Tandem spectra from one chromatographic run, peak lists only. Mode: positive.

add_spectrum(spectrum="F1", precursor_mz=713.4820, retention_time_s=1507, data=[(713.4817, 100), (265.9637, 2), (307.2638, 2), (309.2785, 2)])

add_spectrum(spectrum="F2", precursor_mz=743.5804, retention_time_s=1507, data=[(743.5797, 100), (713.4829, 8), (265.9633, 8), (226.9513, 4), (713.9803, 4)])

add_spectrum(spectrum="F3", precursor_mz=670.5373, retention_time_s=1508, data=[(670.5384, 100), (388.2819, 2), (265.9624, 1), (226.9508, 1), (389.2845, 1)])

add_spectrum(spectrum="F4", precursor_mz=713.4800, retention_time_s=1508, data=[(713.4821, 100), (309.2788, 2), (307.2635, 2), (129.9881, 1), (226.9521, 1), (265.9636, 1)])

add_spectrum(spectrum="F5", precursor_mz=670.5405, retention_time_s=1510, data=[(670.5386, 100), (388.2830, 2), (265.9629, 1), (389.2856, 1), (226.9535, 1)])

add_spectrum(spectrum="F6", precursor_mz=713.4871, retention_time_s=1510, data=[(713.4818, 100), (309.2796, 2), (307.2642, 1)])

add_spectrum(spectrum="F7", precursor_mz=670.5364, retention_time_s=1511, data=[(670.5386, 100), (388.2827, 3), (389.2866, 1), (265.9643, 1)])

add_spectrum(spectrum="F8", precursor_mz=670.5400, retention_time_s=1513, data=[(670.5380, 100), (388.2833, 2), (386.2679, 1), (265.9628, 1)])

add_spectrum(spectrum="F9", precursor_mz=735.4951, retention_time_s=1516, data=[(735.4955, 100), (309.2800, 3), (670.5391, 2)])

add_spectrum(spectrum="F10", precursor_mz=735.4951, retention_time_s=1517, data=[(735.4952, 100), (309.2801, 3), (307.2633, 2)])

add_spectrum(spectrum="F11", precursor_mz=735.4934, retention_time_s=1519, data=[(735.4938, 100), (309.2789, 3), (307.2634, 2)])

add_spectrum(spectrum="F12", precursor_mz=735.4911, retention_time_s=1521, data=[(735.4944, 100), (309.2800, 3)])

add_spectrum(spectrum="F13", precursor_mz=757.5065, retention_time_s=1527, data=[(757.5061, 100), (757.6168, 5)])

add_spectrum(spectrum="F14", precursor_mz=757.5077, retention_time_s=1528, data=[(757.5073, 100), (757.6185, 4)])

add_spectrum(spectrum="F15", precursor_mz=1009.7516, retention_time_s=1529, data=[(1009.7524, 100)])

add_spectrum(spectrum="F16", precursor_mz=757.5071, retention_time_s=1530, data=[(757.5082, 100), (309.2802, 2), (307.2639, 2)])

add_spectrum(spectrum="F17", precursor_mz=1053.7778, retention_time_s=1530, data=[(1053.7765, 100)])

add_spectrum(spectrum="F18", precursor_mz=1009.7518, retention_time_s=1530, data=[(1009.7518, 100)])

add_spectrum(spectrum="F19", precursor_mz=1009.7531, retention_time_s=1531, data=[(1009.7513, 100), (727.4961, 2)])

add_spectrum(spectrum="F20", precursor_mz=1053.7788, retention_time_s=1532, data=[(1053.7765, 100), (771.5236, 4), (772.5262, 2)])

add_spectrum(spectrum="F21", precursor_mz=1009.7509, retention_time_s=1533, data=[(1009.7504, 100), (727.4958, 2)])

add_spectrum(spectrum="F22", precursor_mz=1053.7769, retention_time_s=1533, data=[(1053.7756, 100), (771.5229, 4), (772.5241, 2)])

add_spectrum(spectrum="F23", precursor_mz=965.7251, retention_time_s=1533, data=[(965.7244, 100)])

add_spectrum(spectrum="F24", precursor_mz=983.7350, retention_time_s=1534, data=[(983.7358, 100), (981.6978, 3)])

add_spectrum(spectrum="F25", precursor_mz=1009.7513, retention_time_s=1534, data=[(1009.7509, 100), (727.4977, 1), (799.5135, 1), (728.5002, 1)])

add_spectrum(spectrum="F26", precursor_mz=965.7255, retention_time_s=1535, data=[(965.7247, 100), (683.4685, 1)])

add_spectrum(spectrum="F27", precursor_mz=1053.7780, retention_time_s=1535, data=[(1053.7773, 100), (771.5201, 2), (772.5255, 2)])

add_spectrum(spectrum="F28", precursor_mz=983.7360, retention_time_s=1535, data=[(983.7363, 100), (981.6962, 6)])

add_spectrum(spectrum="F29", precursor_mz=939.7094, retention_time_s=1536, data=[(939.7094, 100)])

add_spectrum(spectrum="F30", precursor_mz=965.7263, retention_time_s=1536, data=[(965.7241, 100), (683.4703, 1), (755.4902, 1), (684.4764, 1)])

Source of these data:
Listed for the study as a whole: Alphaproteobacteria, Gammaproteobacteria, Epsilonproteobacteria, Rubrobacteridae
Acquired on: maXis
Study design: Sixty difficult-to-grow marine and terrestrial bacterial strains from four phyla were cultivated and their intracellular metabolomes profiled by LC-MS/MS. The aim was to compare metabolic potential across strains and phyla and pre-select promising producers of novel natural products. The design has one extract per strain and no treatment groups.
Extract: acetone extract of biomass
Method: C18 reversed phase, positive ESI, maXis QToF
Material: bacterial cells
Dataset: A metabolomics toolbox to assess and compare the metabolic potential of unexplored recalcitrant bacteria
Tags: recalcitrant bacteria, marine bacteria, soil bacteria, novel bacteria species
Accession: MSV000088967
